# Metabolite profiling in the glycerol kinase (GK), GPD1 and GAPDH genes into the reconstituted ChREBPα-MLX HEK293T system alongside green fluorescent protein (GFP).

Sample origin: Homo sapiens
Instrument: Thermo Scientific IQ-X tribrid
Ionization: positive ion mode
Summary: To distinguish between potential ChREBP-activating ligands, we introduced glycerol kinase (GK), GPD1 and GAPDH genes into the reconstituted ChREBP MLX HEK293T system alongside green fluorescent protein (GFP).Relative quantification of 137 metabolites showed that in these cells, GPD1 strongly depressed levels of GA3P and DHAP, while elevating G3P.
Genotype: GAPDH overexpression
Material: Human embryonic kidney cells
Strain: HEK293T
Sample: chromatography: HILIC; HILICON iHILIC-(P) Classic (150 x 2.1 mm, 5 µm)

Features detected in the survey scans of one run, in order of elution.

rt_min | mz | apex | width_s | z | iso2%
2.16 | 247.111 | 1.5e5 | 8 | - | -
2.16 | 216.123 | 1.2e5 | 9 | - | -
2.16 | 281.150 | 1.1e5 | 14 | - | -
2.16 | 208.097 | 9.8e4 | 8 | - | -
2.16 | 246.134 | 9.6e4 | 9 | - | -
2.16 | 265.112 | 7.4e4 | 8 | - | -
2.16 | 110.060 | 7.2e4 | 8 | - | -
2.16 | 158.118 | 7.0e4 | 14 | - | -
2.16 | 168.102 | 6.3e4 | 20 | - | -
2.16 | 279.144 | 5.7e4 | 8 | - | -
2.16 | 240.123 | 5.6e4 | 8 | - | -
2.16 | 244.191 | 4.0e4 | 15 | - | -
2.18 | 134.081 | 5.5e5 | 5 | - | -
2.18 | 190.108 | 5.4e5 | 66 | 1 | -
2.18 | 170.118 | 5.3e5 | 6 | - | -
2.18 | 176.092 | 3.2e5 | 6 | - | -
2.18 | 188.128 | 2.3e5 | 6 | - | -
2.18 | 291.084 | 2.3e5 | 5 | - | -
2.18 | 235.118 | 2.3e5 | 5 | - | -
2.18 | 318.166 | 9.7e4 | 6 | - | -
2.18 | 162.113 | 7.4e4 | 6 | - | -
2.18 | 151.087 | 6.3e4 | 8 | - | -
2.18 | 214.108 | 6.1e4 | 18 | - | -
2.21 | 226.129 | 6.8e5 | 5 | - | -
2.21 | 233.113 | 6.1e5 | 5 | - | -
2.21 | 189.124 | 5.6e5 | 6 | - | -
2.21 | 218.212 | 5.6e5 | 6 | - | -
2.21 | 316.187 | 5.3e5 | 6 | - | -
2.21 | 163.097 | 5.1e5 | 5 | - | -
2.21 | 191.092 | 4.3e5 | 5 | - | -
2.21 | 219.134 | 4.1e5 | 8 | - | -
2.21 | 286.176 | 4.0e5 | 8 | - | -
2.21 | 227.176 | 3.7e5 | 5 | - | -
2.21 | 90.063 | 3.4e5 | 6 | - | -
2.21 | 357.214 | 3.2e5 | 6 | - | -
2.21 | 296.136 | 2.6e5 | 6 | - | -
2.21 | 100.022 | 2.5e5 | 5 | - | -
2.21 | 300.156 | 2.2e5 | 6 | - | -
2.21 | 159.082 | 2.0e5 | 6 | - | -
2.21 | 316.285 | 1.6e5 | 5 | - | -
2.21 | 312.192 | 1.6e5 | 9 | - | -
2.21 | 366.214 | 1.5e5 | 8 | - | -
2.21 | 397.209 | 1.4e5 | 6 | - | -
2.21 | 344.164 | 1.2e5 | 8 | - | -
2.21 | 294.145 | 1.2e5 | 5 | - | -
2.21 | 313.322 | 1.1e5 | 6 | - | -
2.21 | 380.257 | 1.1e5 | 5 | - | -
2.21 | 87.044 | 8.6e4 | 17 | - | -
2.21 | 143.082 | 8.4e4 | 5 | - | -
2.21 | 105.001 | 7.6e4 | 6 | - | -
2.21 | 195.977 | 6.5e4 | 15 | - | -
2.21 | 144.102 | 5.7e4 | 8 | - | -
2.21 | 70.065 | 5.7e4 | 12 | - | -
2.21 | 251.056 | 5.1e4 | 6 | - | -
2.21 | 268.155 | 4.5e4 | 11 | - | -
2.23 | 160.043 | 5.3e5 | 6 | - | -
2.23 | 460.358 | 5.3e5 | 6 | - | -
2.23 | 203.103 | 3.9e5 | 5 | - | -
2.23 | 170.081 | 3.7e5 | 6 | - | -
2.23 | 242.114 | 3.4e5 | 6 | - | -
2.23 | 288.217 | 3.1e5 | 5 | - | -
2.23 | 260.161 | 1.9e5 | 6 | - | -
2.23 | 185.092 | 1.7e5 | 6 | - | -
2.23 | 154.086 | 1.6e5 | 12 | - | -
2.23 | 241.059 | 1.5e5 | 5 | - | -
2.23 | 114.055 | 1.4e5 | 5 | - | -
2.23 | 343.198 | 1.4e5 | 6 | - | -
2.23 | 156.102 | 1.3e5 | 8 | - | -
2.23 | 427.219 | 9.7e4 | 8 | - | -
2.23 | 272.160 | 8.9e4 | 8 | - | -
2.23 | 286.140 | 7.7e4 | 11 | - | -
2.23 | 169.097 | 6.3e4 | 37 | - | -
2.23 | 277.101 | 5.6e4 | 37 | - | -
2.23 | 238.107 | 5.5e4 | 8 | - | -
2.26 | 247.167 | 4.8e5 | 9 | - | -
2.26 | 226.083 | 1.8e5 | 9 | 1 | -
2.26 | 360.275 | 1.0e5 | 8 | - | -
2.26 | 193.064 | 7.6e4 | 8 | - | -
2.26 | 285.290 | 6.6e4 | 9 | - | -
2.26 | 359.328 | 5.6e4 | 6 | - | -
2.26 | 298.347 | 5.0e4 | 9 | - | -
2.29 | 125.071 | 3.9e5 | 11 | 1 | -
2.29 | 102.128 | 3.6e5 | 45 | - | -
2.29 | 99.055 | 2.4e5 | 88 | - | -
2.29 | 194.085 | 1.6e5 | 66 | - | -
2.29 | 234.077 | 1.0e5 | 98 | - | -
2.29 | 250.082 | 8.5e4 | 34 | - | -
2.29 | 120.102 | 7.9e4 | 68 | - | -
2.29 | 156.077 | 7.9e4 | 16 | - | -
2.29 | 436.230 | 7.6e4 | 9 | - | -
2.31 | 265.004 | 3.6e4 | 16 | - | -
2.34 | 132.077 | 9.1e4 | 65 | - | -
2.37 | 187.108 | 8.8e4 | 19 | - | -
2.39 | 176.128 | 5.1e4 | 23 | - | -
2.42 | 136.062 | 5.3e5 | 34 | - | -
2.42 | 120.066 | 2.6e5 | 25 | - | -
2.42 | 300.103 | 8.1e4 | 22 | - | -
2.42 | 298.077 | 6.8e4 | 20 | - | -
2.42 | 509.185 | 6.8e4 | 22 | - | -
2.44 | 402.071 | 7.2e4 | 23 | - | -
